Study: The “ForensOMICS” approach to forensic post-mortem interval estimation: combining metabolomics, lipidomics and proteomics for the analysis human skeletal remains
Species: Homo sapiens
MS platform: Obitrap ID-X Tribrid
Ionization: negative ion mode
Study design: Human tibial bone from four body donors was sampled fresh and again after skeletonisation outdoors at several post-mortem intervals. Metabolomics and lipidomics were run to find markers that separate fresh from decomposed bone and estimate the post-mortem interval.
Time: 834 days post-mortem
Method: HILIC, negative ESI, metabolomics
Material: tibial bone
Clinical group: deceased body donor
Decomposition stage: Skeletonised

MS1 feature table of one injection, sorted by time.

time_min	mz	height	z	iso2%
12.67	894.650	8.8e4	-	-
12.67	482.331	8.6e4	-	-
12.67	939.627	6.8e4	1	-
12.67	847.667	6.7e4	1	-
12.67	981.675	5.7e4	-	-
12.67	441.279	3.6e4	-	-
12.68	910.680	1.5e5	-	-
12.68	795.592	1.3e5	-	-
12.68	978.761	1.0e5	1	-
12.68	946.649	9.0e4	1	-
12.68	755.544	5.5e4	-	-
12.68	988.696	4.6e4	-	-
12.68	913.678	3.8e4	-	-
12.68	484.328	3.5e4	-	-
12.69	1085.906	4.7e4	1	-
12.70	977.758	1.1e5	-	-
12.70	409.289	4.5e4	1	-
12.70	509.350	3.7e4	-	-
12.71	796.594	8.5e4	-	-
12.71	912.679	7.3e4	-	-
12.71	1093.844	4.3e4	-	-
12.71	916.670	4.3e4	1	45
12.72	895.652	6.5e4	1	-
12.72	1092.847	3.8e4	-	-
12.73	945.646	1.3e5	-	-
12.73	483.326	1.1e5	-	-
12.73	831.561	6.6e4	-	-
12.73	987.693	5.6e4	-	-
12.73	1049.797	5.2e4	1	67
12.73	874.611	5.1e4	1	-
12.73	937.700	3.8e4	-	-
12.74	909.678	1.9e5	-	-
12.74	753.545	8.5e4	-	-
12.74	881.662	7.8e4	-	-
12.74	980.760	4.7e4	-	-
12.75	911.677	1.4e5	-	-
12.75	870.631	1.3e5	1	-
12.75	797.591	6.8e4	1	-
12.75	1091.844	5.3e4	-	-
12.76	648.368	7.0e4	-	-
12.76	646.854	5.3e4	-	-
12.80	825.804	9.2e4	1	23
12.86	799.789	1.7e5	1	18
13.04	945.646	1.0e5	1	42
13.04	945.788	5.6e4	1	25
13.05	895.653	5.3e4	1	-
13.06	785.783	4.3e4	1	-
13.10	894.650	7.6e4	-	-
13.11	1082.883	4.2e4	1	-
13.16	1026.689	3.5e4	-	-
13.17	1069.877	4.7e4	1	40
13.19	937.700	5.0e4	-	-
13.21	1069.730	3.5e4	-	-
13.23	979.672	1.1e5	1	-
13.23	987.693	7.2e4	1	47
13.23	880.854	5.1e4	-	-
13.23	1050.799	4.6e4	-	-
13.24	879.850	5.6e4	-	-
13.28	853.835	1.2e5	1	25
13.30	1053.881	6.4e4	1	36
13.32	999.835	1.0e5	1	26
13.35	827.820	1.1e5	1	24
13.37	1065.996	8.4e4	1	-
13.41	874.798	3.8e4	1	-
13.43	923.709	5.9e4	-	-
13.43	1096.898	5.1e4	-	-
13.44	1081.015	5.1e4	-	-
13.46	1080.012	6.7e4	-	-
13.54	1096.898	6.5e4	-	-
13.57	1097.902	5.2e4	-	-
13.58	922.709	1.7e5	-	-
13.58	936.697	7.0e4	-	-
13.58	913.678	3.8e4	1	-
13.61	910.680	1.6e5	-	-
13.67	912.679	9.7e4	-	-
13.70	911.677	1.5e5	-	-
13.70	907.882	6.1e4	1	-
13.71	1077.834	6.3e4	-	-
13.71	881.866	7.3e4	1	21
13.76	1078.838	4.6e4	1	-
13.82	855.850	3.6e4	1	-
13.85	978.760	1.2e5	-	-
13.87	989.790	8.6e4	-	-
13.92	980.760	7.2e4	-	-
13.95	977.758	1.6e5	-	-
13.95	1110.915	5.5e4	1	27
13.97	988.789	1.7e5	-	-
13.98	979.758	1.1e5	-	-
14.01	1119.881	8.4e4	-	-
14.15	990.791	3.9e4	-	-
14.24	1120.884	7.0e4	-	-
14.25	1109.854	4.2e4	-	-
14.31	1110.857	3.4e4	-	-
14.37	1121.885	4.9e4	-	-
14.51	1111.855	3.4e4	-	-
14.93	1017.991	4.0e4	-	-
